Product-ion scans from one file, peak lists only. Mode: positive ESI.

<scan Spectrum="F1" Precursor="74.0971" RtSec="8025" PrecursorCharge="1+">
<m_z>74.0965 46.0655 45.0579 44.0499</m_z>
<h>149 1000 67 272</h>
</scan>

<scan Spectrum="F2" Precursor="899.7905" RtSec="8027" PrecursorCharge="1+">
<m_z>899.7871 883.7639 882.7606 604.5347 603.5328 602.5209 601.5159 600.5052 599.5034 261.2214</m_z>
<h>916 67 388 326 247 752 392 1000 602 100</h>
</scan>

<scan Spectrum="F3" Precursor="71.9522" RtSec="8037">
<m_z>71.9518 57.0576 55.9557 55.9338 44.0498 42.1814 42.0340 40.2590</m_z>
<h>1000 11 66 22 224 10 191 16</h>
</scan>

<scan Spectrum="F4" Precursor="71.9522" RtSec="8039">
<m_z>71.9519 70.0635 56.0496 55.9557 55.9349 44.0499 43.0301 42.2770 42.0334 40.1073</m_z>
<h>1000 33 39 80 134 243 102 11 91 11</h>
</scan>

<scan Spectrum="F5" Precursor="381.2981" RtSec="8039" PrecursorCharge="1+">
<m_z>381.2964 334.8089 303.1022 234.8858 233.0144 218.8881 189.0193 168.0046 125.9565 124.9785</m_z>
<h>1000 78 102 101 74 82 76 73 78 129</h>
</scan>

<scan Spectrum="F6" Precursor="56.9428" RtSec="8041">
<m_z>56.9422 43.0426</m_z>
<h>1000 118</h>
</scan>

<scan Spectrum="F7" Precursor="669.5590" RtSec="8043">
<m_z>669.5570 573.7797 556.7207 533.6931 369.3504 303.2269 302.2177 301.2149 217.1917 46.0641</m_z>
<h>1000 12 11 10 9 12 19 156 15 13</h>
</scan>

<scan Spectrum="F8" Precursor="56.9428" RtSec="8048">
<m_z>56.9416 41.0396</m_z>
<h>1000 96</h>
</scan>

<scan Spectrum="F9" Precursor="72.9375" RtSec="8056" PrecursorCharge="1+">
<m_z>72.9370 58.0421 55.9347 45.0342 44.0499 44.0132</m_z>
<h>1000 39 782 115 63 39</h>
</scan>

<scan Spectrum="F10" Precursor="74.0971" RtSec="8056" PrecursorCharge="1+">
<m_z>74.0967 46.0655 44.0499</m_z>
<h>141 1000 201</h>
</scan>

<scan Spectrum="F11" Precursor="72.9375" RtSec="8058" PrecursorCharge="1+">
<m_z>72.9372 55.9347 46.0648 45.0343 43.0542 43.0183 42.0326 41.0396</m_z>
<h>1000 646 29 136 45 50 29 40</h>
</scan>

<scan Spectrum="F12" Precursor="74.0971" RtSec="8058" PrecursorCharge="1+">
<m_z>74.0962 46.0656 45.0577 44.0499</m_z>
<h>211 1000 74 266</h>
</scan>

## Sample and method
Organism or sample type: Homo sapiens
MS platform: 6545 Q-TOF LC/MS
Study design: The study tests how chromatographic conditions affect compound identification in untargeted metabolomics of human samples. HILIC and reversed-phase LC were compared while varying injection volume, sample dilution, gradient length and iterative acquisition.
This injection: dose: 40 uL injection
Study: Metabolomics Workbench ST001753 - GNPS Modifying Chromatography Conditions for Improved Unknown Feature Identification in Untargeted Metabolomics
